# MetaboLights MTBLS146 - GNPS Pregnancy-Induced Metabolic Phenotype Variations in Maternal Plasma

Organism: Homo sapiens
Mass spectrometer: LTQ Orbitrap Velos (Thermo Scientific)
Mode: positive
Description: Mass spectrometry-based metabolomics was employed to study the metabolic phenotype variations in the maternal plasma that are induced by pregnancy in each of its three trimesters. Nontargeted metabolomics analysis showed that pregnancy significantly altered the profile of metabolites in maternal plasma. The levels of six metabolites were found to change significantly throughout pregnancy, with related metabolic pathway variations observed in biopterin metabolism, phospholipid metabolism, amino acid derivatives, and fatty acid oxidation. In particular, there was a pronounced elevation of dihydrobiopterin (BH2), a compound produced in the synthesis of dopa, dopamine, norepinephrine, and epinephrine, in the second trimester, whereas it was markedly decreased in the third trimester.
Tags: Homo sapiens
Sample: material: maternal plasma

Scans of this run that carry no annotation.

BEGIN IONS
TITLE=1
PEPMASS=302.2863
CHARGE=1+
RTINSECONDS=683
90.059 36
103.089 146
104.093 371
131.092 265
132.084 999
150.083 83
158.123 165
170.201 38
173.101 107
176.148 124
183.132 183
201.151 820
202.152 355
220.178 37
228.243 78
246.245 141
258.299 31
285.253 71
END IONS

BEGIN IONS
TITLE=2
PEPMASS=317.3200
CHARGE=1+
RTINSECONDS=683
102.199 35
106.169 240
272.440 36
298.641 999
END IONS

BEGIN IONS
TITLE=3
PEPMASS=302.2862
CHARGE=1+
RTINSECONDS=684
90.074 36
103.130 156
104.113 370
131.134 290
132.091 999
150.109 75
155.148 47
158.146 156
173.132 105
176.173 128
183.150 165
201.184 763
202.158 381
220.232 35
228.238 81
246.283 128
258.253 43
284.329 133
285.339 47
END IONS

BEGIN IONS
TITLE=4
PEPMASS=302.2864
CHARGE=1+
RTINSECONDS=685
90.093 44
103.099 136
104.129 350
115.102 34
131.146 283
132.124 999
141.126 36
150.124 92
155.150 42
158.170 162
159.100 31
170.177 35
173.133 108
176.171 117
183.158 209
201.169 825
202.156 399
214.231 50
220.224 36
228.193 91
246.248 141
258.256 64
284.348 229
285.291 49
END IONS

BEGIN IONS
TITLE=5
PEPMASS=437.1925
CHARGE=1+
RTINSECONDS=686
303.217 999
304.230 34
377.228 42
405.300 47
407.231 104
419.303 120
END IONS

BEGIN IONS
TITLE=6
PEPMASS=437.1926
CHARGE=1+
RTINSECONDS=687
243.199 31
259.105 33
303.195 999
377.205 48
405.198 41
407.256 99
419.274 100
END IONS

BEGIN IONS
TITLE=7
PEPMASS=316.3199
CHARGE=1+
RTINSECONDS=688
102.104 219
106.132 999
146.182 65
228.276 37
271.135 85
299.362 255
END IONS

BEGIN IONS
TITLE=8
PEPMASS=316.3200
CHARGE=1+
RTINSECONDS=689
106.119 999
146.123 93
158.173 49
215.214 45
216.236 88
270.293 65
271.151 132
273.301 46
284.170 44
299.360 461
END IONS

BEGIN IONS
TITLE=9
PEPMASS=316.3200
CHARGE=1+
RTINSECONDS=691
102.097 55
106.094 149
271.210 40
298.370 999
299.324 128
END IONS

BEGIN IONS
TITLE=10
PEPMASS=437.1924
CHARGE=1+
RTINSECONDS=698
303.169 999
304.123 73
377.270 32
391.333 38
405.239 55
407.300 65
419.309 154
END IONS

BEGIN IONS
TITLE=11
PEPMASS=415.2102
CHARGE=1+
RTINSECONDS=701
119.102 999
127.066 65
133.063 119
151.078 43
189.100 32
201.196 37
215.160 44
229.169 59
243.255 52
244.291 34
247.144 69
259.261 40
277.128 104
279.210 77
295.198 339
301.188 65
302.208 112
321.351 138
322.374 170
339.337 486
340.347 499
359.262 99
383.400 33
396.442 150
397.346 178
END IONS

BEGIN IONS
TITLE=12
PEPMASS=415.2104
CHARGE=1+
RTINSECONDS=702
119.109 999
127.046 63
133.057 121
158.100 54
175.199 37
189.188 47
201.170 54
215.214 47
216.188 40
229.246 52
238.207 41
243.249 61
247.145 93
277.139 103
279.217 72
295.176 334
301.281 57
302.228 108
321.384 166
322.354 217
339.354 591
340.374 587
356.390 43
359.302 88
369.344 41
383.293 57
396.413 140
397.339 192
END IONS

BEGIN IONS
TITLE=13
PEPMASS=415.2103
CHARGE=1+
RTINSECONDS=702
119.121 999
127.121 53
133.095 133
151.162 40
158.117 44
189.105 45
201.224 50
215.191 51
229.192 43
244.229 50
247.197 55
252.247 48
259.206 47
277.094 72
279.262 60
295.206 367
301.206 49
302.251 124
321.362 198
322.395 228
339.362 628
340.359 628
359.236 117
369.425 48
383.307 43
387.354 46
396.445 209
397.370 219
END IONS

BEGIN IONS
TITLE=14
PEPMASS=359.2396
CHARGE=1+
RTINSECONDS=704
185.145 174
247.145 42
285.065 73
299.071 999
303.246 107
313.221 159
314.313 72
315.268 150
316.320 51
317.165 33
323.382 45
327.322 382
329.286 40
331.249 85
341.372 658
342.412 61
343.305 32
END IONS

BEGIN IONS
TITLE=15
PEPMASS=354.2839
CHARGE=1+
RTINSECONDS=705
103.120 999
175.098 856
337.094 233
END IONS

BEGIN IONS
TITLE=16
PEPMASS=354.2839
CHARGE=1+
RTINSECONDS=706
103.129 999
175.120 863
337.364 199
END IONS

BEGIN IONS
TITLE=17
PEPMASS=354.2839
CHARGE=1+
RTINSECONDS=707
103.100 999
175.129 906
337.328 238
END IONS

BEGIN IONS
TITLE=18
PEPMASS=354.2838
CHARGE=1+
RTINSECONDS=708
103.108 999
175.115 869
337.322 214
END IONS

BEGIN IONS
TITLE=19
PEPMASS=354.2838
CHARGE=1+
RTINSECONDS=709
103.082 999
175.080 858
337.167 240
END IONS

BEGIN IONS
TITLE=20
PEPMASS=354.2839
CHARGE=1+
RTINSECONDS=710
103.082 999
175.074 920
336.383 32
337.287 221
END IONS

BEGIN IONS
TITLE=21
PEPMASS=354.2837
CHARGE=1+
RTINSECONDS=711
103.120 999
175.106 885
336.672 61
337.365 190
END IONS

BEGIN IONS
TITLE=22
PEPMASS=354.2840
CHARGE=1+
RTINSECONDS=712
103.115 999
175.116 931
337.301 202
END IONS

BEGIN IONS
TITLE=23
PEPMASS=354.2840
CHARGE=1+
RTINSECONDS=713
103.124 999
175.130 908
337.325 223
END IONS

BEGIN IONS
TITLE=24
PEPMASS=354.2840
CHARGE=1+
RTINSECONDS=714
103.106 999
175.106 857
337.339 199
END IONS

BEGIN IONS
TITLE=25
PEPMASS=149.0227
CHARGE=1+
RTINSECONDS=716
81.089 102
85.084 63
93.102 227
117.011 999
119.020 219
121.064 877
128.996 54
131.112 115
END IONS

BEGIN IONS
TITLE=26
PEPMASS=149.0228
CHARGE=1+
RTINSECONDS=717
79.113 48
81.067 67
93.090 148
105.063 37
117.084 999
119.063 158
121.085 742
122.063 55
129.125 46
131.088 128
132.125 42
144.977 35
END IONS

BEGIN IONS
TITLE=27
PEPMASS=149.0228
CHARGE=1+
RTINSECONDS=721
85.068 42
93.110 262
105.076 38
107.132 170
117.019 999
119.051 267
120.077 66
121.055 774
131.067 103
135.138 53
144.881 47
END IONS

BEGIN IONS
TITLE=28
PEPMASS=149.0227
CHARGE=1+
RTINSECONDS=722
93.115 97
107.129 77
116.964 999
118.967 359
121.060 661
131.151 76
132.036 38
END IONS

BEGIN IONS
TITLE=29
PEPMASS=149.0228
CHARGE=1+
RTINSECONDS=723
85.050 42
93.129 159
117.002 999
119.080 348
121.117 929
122.061 41
131.116 79
135.143 33
END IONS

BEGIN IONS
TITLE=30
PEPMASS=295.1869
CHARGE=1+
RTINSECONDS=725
151.174 33
183.058 559
223.039 39
225.207 36
232.910 999
233.829 39
237.256 41
249.267 60
250.220 32
251.070 94
252.176 42
253.290 43
262.314 71
263.326 277
265.202 132
266.171 54
267.249 47
277.296 885
278.317 31
279.295 54
280.284 67
END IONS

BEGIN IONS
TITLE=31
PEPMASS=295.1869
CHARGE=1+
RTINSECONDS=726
151.155 42
183.067 694
199.113 31
223.086 63
232.915 999
237.152 55
238.251 57
249.268 48
251.255 117
252.258 53
263.266 251
265.210 106
267.244 44
277.272 638
279.348 33
END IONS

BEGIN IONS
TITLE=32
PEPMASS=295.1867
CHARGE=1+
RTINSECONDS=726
183.037 999
218.993 53
223.059 34
232.962 896
233.984 36
249.309 47
251.098 97
252.277 31
259.190 63
262.126 52
263.272 198
264.161 62
265.199 112
267.180 82
279.294 32
286.697 37
END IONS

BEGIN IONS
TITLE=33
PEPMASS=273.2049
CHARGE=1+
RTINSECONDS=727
111.048 34
129.076 74
143.095 767
161.071 999
241.193 180
255.251 32
END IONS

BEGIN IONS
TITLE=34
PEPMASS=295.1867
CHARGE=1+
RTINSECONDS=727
183.083 999
223.172 50
232.984 707
234.013 52
251.009 135
253.126 65
264.321 49
277.296 541
278.347 52
280.301 50
END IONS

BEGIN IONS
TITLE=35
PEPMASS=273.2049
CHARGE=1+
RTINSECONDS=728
111.140 31
129.065 60
143.102 700
161.105 999
241.203 156
END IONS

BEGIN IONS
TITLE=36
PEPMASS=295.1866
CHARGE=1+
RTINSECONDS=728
165.197 33
183.109 999
223.139 54
232.898 535
238.301 44
251.214 46
253.204 34
263.295 58
264.189 76
265.196 132
266.252 63
267.156 57
280.330 64
END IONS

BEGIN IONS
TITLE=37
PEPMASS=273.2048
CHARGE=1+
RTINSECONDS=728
111.149 39
129.135 54
143.107 770
161.094 999
241.253 154
END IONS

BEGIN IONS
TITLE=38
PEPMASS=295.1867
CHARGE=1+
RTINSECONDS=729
183.083 999
219.131 39
223.187 34
232.925 622
234.023 66
238.233 45
249.300 40
251.227 72
252.253 35
259.234 34
263.185 199
264.222 75
265.163 127
277.305 505
278.305 35
END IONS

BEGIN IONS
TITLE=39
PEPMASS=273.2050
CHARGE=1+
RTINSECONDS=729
129.107 50
143.080 666
161.094 999
241.215 140
255.315 31
END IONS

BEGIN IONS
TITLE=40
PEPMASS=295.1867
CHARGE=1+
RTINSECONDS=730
183.071 999
211.193 37
223.153 45
231.216 35
232.917 923
233.994 46
237.249 34
238.277 39
249.160 68
251.209 54
252.261 39
254.226 47
259.131 68
263.307 238
264.274 37
265.050 108
266.149 34
267.186 66
279.159 56
280.331 44
286.795 66
END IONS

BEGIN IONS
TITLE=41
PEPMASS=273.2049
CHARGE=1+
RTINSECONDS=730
111.063 42
129.066 53
143.028 737
161.074 999
241.133 151
END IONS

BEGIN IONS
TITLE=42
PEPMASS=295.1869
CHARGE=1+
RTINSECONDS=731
183.008 999
210.215 31
219.033 41
231.204 38
232.859 808
233.871 40
237.123 44
239.192 36
250.111 39
251.149 134
252.316 38
253.265 64
262.204 39
263.252 224
264.334 81
265.174 195
277.283 536
278.268 34
280.284 80
285.733 32
286.707 35
END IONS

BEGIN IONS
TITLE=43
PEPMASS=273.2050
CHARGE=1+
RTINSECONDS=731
111.102 30
129.094 74
143.095 788
161.056 999
241.212 197
END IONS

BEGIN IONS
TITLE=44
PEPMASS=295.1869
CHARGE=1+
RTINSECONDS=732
183.130 813
211.260 30
219.152 46
223.148 52
232.928 999
234.082 38
235.185 43
238.209 51
239.285 39
251.098 72
252.281 51
264.278 92
265.257 216
266.333 37
267.141 54
277.302 353
278.714 40
280.213 54
END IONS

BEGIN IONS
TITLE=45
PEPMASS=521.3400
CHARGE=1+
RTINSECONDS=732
502.381 512
503.088 999
503.820 427
END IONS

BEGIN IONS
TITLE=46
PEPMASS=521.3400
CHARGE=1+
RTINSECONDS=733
502.677 999
503.531 591
504.357 31
END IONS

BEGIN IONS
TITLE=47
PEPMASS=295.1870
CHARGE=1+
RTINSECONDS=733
165.142 30
169.141 51
179.079 62
183.029 999
199.043 39
218.953 50
232.907 991
233.964 104
236.137 53
249.190 56
251.302 112
252.315 57
253.125 39
259.063 55
262.100 42
263.204 168
264.153 95
265.092 186
267.227 80
277.289 456
278.329 32
279.258 62
END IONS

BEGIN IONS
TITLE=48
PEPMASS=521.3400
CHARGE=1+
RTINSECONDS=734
502.718 999
END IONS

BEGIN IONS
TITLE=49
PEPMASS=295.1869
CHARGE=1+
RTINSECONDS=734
183.077 859
218.871 51
223.125 35
232.891 999
234.005 49
235.209 47
237.252 35
238.247 99
239.261 34
251.125 57
252.223 94
254.311 76
259.049 49
263.246 255
264.224 106
265.128 119
266.322 56
267.186 69
277.330 505
280.334 66
281.275 33
END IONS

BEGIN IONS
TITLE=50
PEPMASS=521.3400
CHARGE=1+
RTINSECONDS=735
185.212 36
502.661 999
503.506 528
END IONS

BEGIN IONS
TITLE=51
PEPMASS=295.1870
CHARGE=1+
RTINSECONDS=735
183.063 570
218.873 31
232.918 999
233.972 77
235.181 43
239.132 31
249.263 31
251.099 69
252.187 32
253.303 36
263.272 168
264.252 79
265.270 123
267.312 63
277.311 313
280.243 51
286.855 42
END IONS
